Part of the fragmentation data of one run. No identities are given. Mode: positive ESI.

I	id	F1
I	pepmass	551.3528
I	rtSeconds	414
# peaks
127.0382|107
139.0742|139
142.0593|107
156.0745|152
165.1570|78
179.0052|64
185.0903|128
188.0639|99
199.0904|94
199.1100|107
226.9215|80
259.1135|120
260.1077|83
263.8899|99
276.9714|102
287.1395|86
297.0790|131
298.3501|94
313.1749|102
338.1111|104
347.0740|94
419.2205|72
437.2058|72
439.0347|99
451.2164|78
463.2692|107
465.2486|107
466.2341|118
471.8205|75
503.2743|112
508.4716|83
508.9789|107
510.3269|112
529.6241|67
535.9733|75
551.3535|1000
$$$$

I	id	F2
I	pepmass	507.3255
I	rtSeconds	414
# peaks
128.9563|94
232.1260|77
249.9339|67
254.2031|47
288.9129|14
310.2372|61
313.2559|91
335.3171|104
358.8864|59
366.6691|53
368.9939|98
371.1112|51
371.1725|112
400.3933|65
403.1101|89
403.3419|75
422.2210|75
430.9566|87
437.2558|91
441.3064|79
442.4109|94
444.0912|24
459.6819|77
463.2563|98
464.4695|69
469.3163|69
498.7880|41
501.6726|65
507.3289|1000
$$$$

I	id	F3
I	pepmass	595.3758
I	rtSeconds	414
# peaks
127.0333|152
186.0799|69
200.8946|120
201.0780|156
216.0923|116
250.1731|123
288.1387|127
288.9196|181
303.1371|105
319.2091|156
333.8390|123
346.8627|116
350.0020|109
363.2850|156
365.1348|159
380.7859|109
388.8759|156
413.3323|91
419.3183|83
426.2386|138
445.3420|120
456.2574|69
491.9482|98
505.3840|134
509.2708|145
509.4999|98
510.2758|174
510.5517|123
517.3833|83
567.5134|149
587.5977|91
592.5776|87
592.9798|177
593.4355|130
595.3832|1000
$$$$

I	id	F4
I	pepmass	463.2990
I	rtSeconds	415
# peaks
90.8786|80
111.0464|70
166.9086|86
187.8134|40
223.0167|97
235.1042|61
246.8129|70
247.1319|44
263.0079|97
314.2536|99
329.2401|44
330.9107|80
337.2296|95
348.8412|76
359.0448|74
359.9165|63
365.1462|65
371.2492|97
392.8581|82
399.2988|105
409.0742|32
415.8693|38
416.2265|65
426.1893|68
444.4982|97
454.0790|68
461.3947|34
463.3056|1000
$$$$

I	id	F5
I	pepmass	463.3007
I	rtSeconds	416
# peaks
139.0859|86
199.1044|117
243.1151|123
298.9516|126
334.1881|69
338.1805|100
354.9344|103
365.1309|43
367.2524|89
384.1645|63
403.3098|97
416.2548|106
422.2742|49
442.1931|138
446.7838|80
460.2581|103
461.3775|126
463.3007|1000
$$$$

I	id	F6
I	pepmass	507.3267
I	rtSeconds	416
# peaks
86.8672|87
94.0537|171
126.9211|132
127.0355|126
243.9476|142
267.1655|145
272.1071|61
288.9162|97
335.2259|158
338.8909|90
376.3131|42
396.2303|158
402.6665|55
415.8001|290
459.3319|123
462.1687|155
472.2701|129
504.5028|97
505.2631|68
505.3123|77
507.3270|1000
$$$$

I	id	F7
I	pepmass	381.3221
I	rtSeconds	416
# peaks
111.0363|1000
129.0489|684
135.1148|430
148.0324|152
175.9479|557
227.7948|481
248.0965|684
270.9887|304
281.1674|646
288.1758|76
290.0913|418
310.2020|494
321.2321|443
350.6874|405
361.3149|405
379.1369|367
379.2067|646
$$$$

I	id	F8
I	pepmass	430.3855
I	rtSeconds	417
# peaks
85.1083|85
141.1662|83
147.0025|81
150.9745|90
154.1013|75
158.9673|96
162.9694|117
188.2035|49
193.2058|81
206.8365|85
216.9267|49
222.1227|103
223.0641|75
226.9506|203
232.8541|60
250.9826|60
278.9057|68
301.3651|79
311.2909|459
311.3607|107
312.2953|51
321.2291|79
328.7307|77
335.7652|100
377.0390|81
386.2228|73
393.2207|56
402.0434|100
409.2148|105
412.3087|77
423.1537|105
423.7639|111
425.2895|120
428.3035|96
430.3883|1000
$$$$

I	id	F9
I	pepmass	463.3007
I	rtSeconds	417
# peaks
111.0421|124
229.1785|166
232.1288|217
257.0286|258
323.8770|111
327.2204|189
329.1964|134
333.2025|138
345.1740|111
377.1859|240
388.9108|166
395.1689|175
423.1619|120
424.1820|134
434.9277|171
439.1552|115
451.0215|83
461.2532|194
463.3044|1000
$$$$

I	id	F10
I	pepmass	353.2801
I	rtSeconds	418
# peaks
103.1282|214
146.8360|165
187.1510|170
199.0621|138
229.0851|188
240.2096|161
265.1553|107
270.9721|138
281.2039|214
282.9790|219
285.0990|112
288.2026|183
288.9363|147
292.2001|161
295.2394|174
295.2804|183
296.2765|161
308.2488|196
313.2831|188
313.2958|156
313.3087|179
313.7560|161
314.9205|152
318.1677|268
326.2526|210
331.2976|353
331.6602|103
332.1897|179
332.3084|362
333.3006|103
335.2329|259
338.3376|147
338.9676|112
345.2776|165
351.2046|121
353.2841|1000
$$$$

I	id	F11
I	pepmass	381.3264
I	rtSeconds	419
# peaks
111.0373|266
113.0331|109
127.0288|121
129.0490|185
130.0503|157
145.0412|177
190.8891|202
243.0190|181
264.9255|129
270.8610|125
283.8773|101
289.1633|81
294.9320|157
301.2583|173
307.2226|85
325.4015|226
355.2083|113
361.8865|105
362.4016|101
363.3181|335
363.7745|52
365.2413|165
365.2984|169
365.7321|69
366.1815|40
366.3300|117
368.3709|28
379.3696|238
381.3294|1000
$$$$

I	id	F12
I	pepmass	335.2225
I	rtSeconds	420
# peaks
139.0415|621
188.8736|828
189.9748|638
247.3138|586
265.0750|879
277.2071|500
291.2320|1000
292.2757|569
295.2025|914
295.2265|724
306.2366|879
313.2176|811
321.3218|500
332.2268|310
333.1162|414
333.2064|621
$$$$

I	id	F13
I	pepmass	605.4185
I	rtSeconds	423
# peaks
158.1152|272
249.1135|430
263.1308|263
286.9643|167
321.2288|351
329.1356|79
336.9265|307
337.0946|263
361.0769|132
363.8621|281
471.1682|175
491.1268|272
495.3891|246
587.3954|342
602.4933|360
603.3829|324
605.4166|1000
$$$$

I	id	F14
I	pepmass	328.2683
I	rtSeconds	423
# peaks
95.0776|1000
109.0006|711
135.0548|481
171.0119|634
184.9929|654
203.1494|884
210.1101|750
223.0169|673
239.1100|711
283.9748|577
286.2938|788
289.1583|903
303.2892|692
304.2905|558
307.2123|308
328.2707|769
$$$$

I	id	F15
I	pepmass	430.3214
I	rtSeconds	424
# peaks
119.9998|695
125.1292|779
158.9598|932
193.1315|509
226.9471|458
256.1236|729
263.1179|1000
269.2454|169
273.7119|763
278.9760|576
294.9392|695
295.1510|525
297.2714|407
299.2307|678
299.2616|509
311.2968|813
312.2916|610
317.1962|745
324.9387|458
338.9242|559
362.9325|712
363.9342|576
375.9043|881
383.8528|475
389.1431|203
397.2455|356
399.3150|542
409.2879|322
428.1395|559
428.3042|559
$$$$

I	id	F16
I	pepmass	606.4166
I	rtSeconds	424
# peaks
114.8454|355
123.0805|344
166.9936|463
226.9517|484
243.9478|301
285.8697|333
307.0903|463
307.1566|473
311.9190|409
323.2690|344
325.1649|366
354.8861|463
371.1000|527
375.1677|387
387.9427|387
404.0301|409
418.1824|516
473.1708|645
491.8560|441
518.5208|387
533.1851|323
540.9017|312
542.3886|269
548.8509|398
561.1639|290
562.1498|366
565.1504|301
581.4772|473
596.3293|538
596.6015|505
603.4124|344
604.2341|398
606.4211|1000
$$$$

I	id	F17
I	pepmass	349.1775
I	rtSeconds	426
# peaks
111.0822|182
121.0640|236
125.0224|143
131.0669|179
140.0760|118
158.9673|107
164.0412|104
180.1068|211
209.1592|154
216.9212|193
226.9480|146
235.1502|175
241.3033|64
263.1599|96
278.8929|157
287.2207|100
291.1877|139
291.2352|89
295.9243|132
304.0494|107
306.7381|150
307.0345|146
307.2090|129
307.8651|143
308.0013|54
308.2123|125
309.2076|121
311.0407|157
311.1882|107
311.2760|107
313.1223|189
313.2033|104
332.2846|114
347.1849|129
349.1777|1000
$$$$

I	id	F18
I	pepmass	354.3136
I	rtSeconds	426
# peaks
99.0621|318
105.8710|385
113.0788|291
121.0705|344
129.0717|236
142.8623|128
158.9623|277
181.0483|284
183.1567|223
231.1084|250
239.9048|209
293.2086|263
295.2707|169
296.2737|297
313.2909|878
314.3033|108
316.0665|318
329.1537|236
329.9739|115
331.3036|939
332.0162|270
332.0488|88
332.3125|1000
333.3049|263
337.4200|358
338.3309|81
348.2470|257
349.3250|203
352.2139|223
$$$$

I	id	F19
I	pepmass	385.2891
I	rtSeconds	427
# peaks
118.9750|114
168.0188|137
204.8835|31
214.9236|105
284.8608|128
298.2708|108
331.1064|103
333.2684|114
349.7788|91
352.8304|182
356.1806|108
357.0150|48
374.1234|83
380.1843|137
383.2602|88
383.3210|48
385.2925|1000
$$$$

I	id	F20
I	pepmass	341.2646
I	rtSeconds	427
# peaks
105.0289|78
135.0524|149
163.0770|161
192.2473|49
203.0643|118
211.2078|126
221.2784|101
282.2734|95
331.7187|37
341.2676|1000
$$$$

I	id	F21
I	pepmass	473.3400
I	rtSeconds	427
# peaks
81.0468|47
133.9836|156
174.9488|146
217.1176|178
233.9612|175
235.1226|200
306.1631|58
322.0890|149
338.2320|153
338.3711|84
365.1692|135
380.0678|135
402.3354|102
412.1800|91
413.2151|142
435.2854|98
436.8939|153
458.1301|62
459.0422|65
471.3150|164
473.3445|1000
$$$$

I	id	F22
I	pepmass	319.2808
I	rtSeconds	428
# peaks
80.8785|263
95.0854|720
107.0683|684
151.0971|754
165.0522|1000
165.0701|439
219.0192|632
246.0693|544
247.1414|702
257.2587|1000
272.2320|509
275.0669|754
276.2367|509
277.0245|246
278.8130|807
279.2286|632
288.1253|684
299.1204|491
317.1936|684
317.3344|421
319.2761|684
$$$$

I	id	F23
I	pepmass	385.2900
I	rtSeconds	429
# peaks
131.0441|138
174.9567|126
177.0533|90
225.0515|163
236.8623|107
244.0223|110
291.7345|84
315.3413|73
319.9955|34
343.2321|107
350.2404|98
365.3174|76
381.1978|73
382.2594|126
383.3365|138
385.2885|1000
$$$$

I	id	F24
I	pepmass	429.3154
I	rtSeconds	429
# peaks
96.0270|149
143.8703|60
158.9547|168
166.1817|97
166.9883|90
175.0383|153
226.9497|254
233.0670|119
273.1753|172
278.0955|71
291.0516|116
294.8568|108
312.7066|52
319.2305|108
328.1539|146
329.1982|187
332.3061|142
358.3437|146
365.1265|149
371.2148|116
406.3976|153
427.3571|131
429.3181|1000
$$$$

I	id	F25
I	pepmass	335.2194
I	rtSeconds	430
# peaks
107.0869|540
121.0596|571
139.0907|302
151.1020|587
165.0522|730
222.0786|524
223.1091|698
223.1864|175
246.8725|619
260.1304|715
277.1274|476
277.2202|873
282.2769|842
290.8787|762
292.2177|397
297.2405|524
304.1154|842
313.7566|698
321.7177|683
332.6512|190
333.1995|651
333.2831|429
333.3113|715
335.2154|1000
$$$$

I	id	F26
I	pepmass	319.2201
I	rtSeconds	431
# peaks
90.9907|275
109.1066|209
135.1196|176
196.1387|231
198.8744|176
198.9417|231
200.1226|137
237.1444|165
246.2037|55
251.1786|203
266.3141|165
267.1138|275
278.2418|181
279.2354|159
297.7452|258
299.1206|209
304.2057|148
316.2505|242
317.1112|291
317.1963|159
317.2495|192
319.2242|1000
$$$$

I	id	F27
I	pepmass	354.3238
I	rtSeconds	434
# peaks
99.0632|238
109.0650|195
127.0849|138
139.1377|209
147.0800|209
148.9761|148
149.0271|95
158.9723|195
187.0751|148
204.0469|48
216.9212|152
267.1397|214
286.1692|124
289.2549|171
295.2228|171
295.2980|200
296.2976|181
309.7223|209
313.2940|724
314.2961|152
316.1585|109
327.3830|129
331.3046|1000
331.3745|71
332.3063|148
332.3354|71
333.3048|176
339.2541|176
349.3100|162
352.1354|124
354.3187|371
$$$$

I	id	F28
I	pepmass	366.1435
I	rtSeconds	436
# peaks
109.1003|647
138.0831|804
172.1198|824
178.9946|647
179.9972|470
195.7848|314
197.7783|255
207.1461|470
255.1338|667
262.1566|862
279.1987|1000
283.1335|726
323.2545|883
347.2633|530
364.2607|569
364.2949|1000
$$$$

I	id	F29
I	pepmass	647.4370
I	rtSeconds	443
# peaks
158.8797|583
160.9663|418
175.0281|266
235.1169|456
235.2423|557
253.1353|506
307.2686|392
337.0951|316
337.3728|481
338.1044|481
363.9309|329
365.1405|1000
366.1441|367
367.1273|240
388.2881|443
419.1358|240
440.8725|557
447.9130|468
460.8485|443
464.9209|367
485.9374|139
508.8856|367
510.8766|494
594.9989|266
600.1710|532
600.8538|506
644.5087|367
644.5593|532
644.5997|418
644.8574|633
645.5500|329
647.4377|823
$$$$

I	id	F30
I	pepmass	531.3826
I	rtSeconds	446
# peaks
119.0857|262
125.0268|208
135.0061|268
219.0840|190
248.0903|161
250.1763|274
252.1225|244
258.8157|107
262.0566|125
300.9821|95
301.6800|161
319.1664|381
355.3171|54
358.3210|95
362.9133|173
366.0786|185
367.7485|292
379.1293|220
382.2632|292
382.7965|274
410.2022|286
418.0436|167
429.2065|280
430.6923|220
442.1472|143
446.2372|125
467.1973|137
471.4791|71
489.0258|262
492.3103|196
499.4639|167
520.5073|214
525.3500|274
528.3744|131
529.4180|256
531.3871|1000
$$$$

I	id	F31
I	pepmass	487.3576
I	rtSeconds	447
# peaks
210.8493|341
217.9484|244
224.9351|304
313.2772|311
352.3147|230
391.1519|252
409.1590|289
421.8860|207
422.1968|170
439.9320|133
484.9631|222
485.1147|1000
485.3577|222
$$$$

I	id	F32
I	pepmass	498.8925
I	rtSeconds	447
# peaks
153.0016|324
158.9597|685
193.0485|450
226.9498|1000
227.9572|333
241.2507|369
245.1336|234
273.1754|333
294.9396|324
305.2409|432
334.2429|243
338.2576|297
343.2249|441
362.9268|865
386.3916|378
399.6650|252
404.7984|252
413.2718|324
428.8893|541
430.1061|360
430.9254|478
432.9200|360
437.0354|261
439.2852|306
441.3024|459
447.0576|441
451.2632|270
453.2499|360
453.3585|279
454.2404|342
456.3596|522
459.1361|279
473.1403|279
496.2737|387
496.3375|315
497.3580|342
$$$$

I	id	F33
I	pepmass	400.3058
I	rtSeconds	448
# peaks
264.7086|256
274.8953|57
280.9674|136
285.1801|216
289.1465|199
332.1321|267
332.3208|193
339.2504|199
353.3278|256
383.3966|136
396.0959|182
397.6978|148
398.2855|187
398.7186|182
400.3099|1000
$$$$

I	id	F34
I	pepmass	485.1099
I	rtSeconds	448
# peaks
149.1024|30
158.0626|41
162.9366|35
169.1196|34
187.0913|48
209.0180|37
223.0554|44
224.7649|41
225.0634|37
236.9542|37
275.9655|42
308.0291|39
314.6631|36
323.2688|31
331.7042|32
340.8726|31
344.2248|56
353.2866|46
354.2711|58
361.1070|46
362.3108|38
414.2676|40
423.4736|42
431.2543|29
434.9822|30
437.2309|32
437.9679|52
458.2578|33
465.1604|37
467.4341|36
469.7218|34
474.2101|41
482.0002|34
482.2493|33
483.2507|47
485.1140|1000
$$$$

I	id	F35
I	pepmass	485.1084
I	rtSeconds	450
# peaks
149.0489|46
151.0383|58
168.0858|73
184.0574|46
209.0238|36
223.0227|64
225.0455|71
239.9324|128
258.0862|97
271.1822|40
297.0791|48
299.0860|46
306.2849|54
307.7567|67
311.2407|44
331.1027|41
336.6743|37
351.2357|43
352.9126|46
358.2006|53
384.3091|36
392.7359|65
412.1799|28
417.1489|18
437.2684|44
450.7220|46
476.8968|41
480.8211|24
485.1131|1000
$$$$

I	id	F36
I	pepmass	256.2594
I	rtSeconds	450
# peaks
167.1813|266
178.9812|253
213.1299|127
216.0455|203
241.1424|367
254.1119|297
256.2610|1000
$$$$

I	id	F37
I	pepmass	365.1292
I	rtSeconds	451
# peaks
110.9353|944
114.9542|759
198.0079|1000
226.9608|796
230.0173|296
276.1143|93
279.7843|518
305.2409|814
321.2894|685
323.2474|833
335.0694|555
353.1483|574
363.2434|796
363.2738|630
$$$$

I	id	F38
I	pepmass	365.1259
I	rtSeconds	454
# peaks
90.9716|924
108.8925|812
153.0360|755
158.9729|1000
185.1282|698
207.0974|189
226.9530|660
257.1406|943
268.7001|792
283.1233|660
287.1935|471
300.3436|773
304.0249|736
305.2408|698
312.9601|755
321.1002|509
327.1776|396
361.8524|415
363.1940|679
363.2590|660
$$$$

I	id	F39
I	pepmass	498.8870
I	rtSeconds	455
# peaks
158.9647|468
226.9515|506
275.1229|532
343.2173|367
352.7705|468
362.9188|848
362.9513|329
363.9264|456
367.2525|595
386.2780|177
400.7678|228
413.2716|443
414.8633|443
424.8673|139
430.9257|658
431.9323|342
435.2105|316
436.2409|494
447.3815|633
453.2566|1000
457.1081|443
457.3762|203
457.8148|544
458.2578|468
473.2657|89
474.8474|506
475.3888|430
482.2143|266
484.2751|443
496.3018|506
497.1225|405
497.3400|583
497.3710|329
$$$$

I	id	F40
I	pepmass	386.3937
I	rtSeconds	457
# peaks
134.0299|391
218.9635|298
245.9072|86
317.8987|199
338.3897|298
341.2516|146
348.3661|291
361.2928|298
368.3924|1000
369.3959|139
384.2627|424
384.2939|205
384.7037|205
384.7310|126
$$$$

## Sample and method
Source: Homo sapiens
Acquired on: maXis
Preparation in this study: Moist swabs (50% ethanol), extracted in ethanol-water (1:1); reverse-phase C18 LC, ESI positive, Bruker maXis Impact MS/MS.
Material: skin swab
Project: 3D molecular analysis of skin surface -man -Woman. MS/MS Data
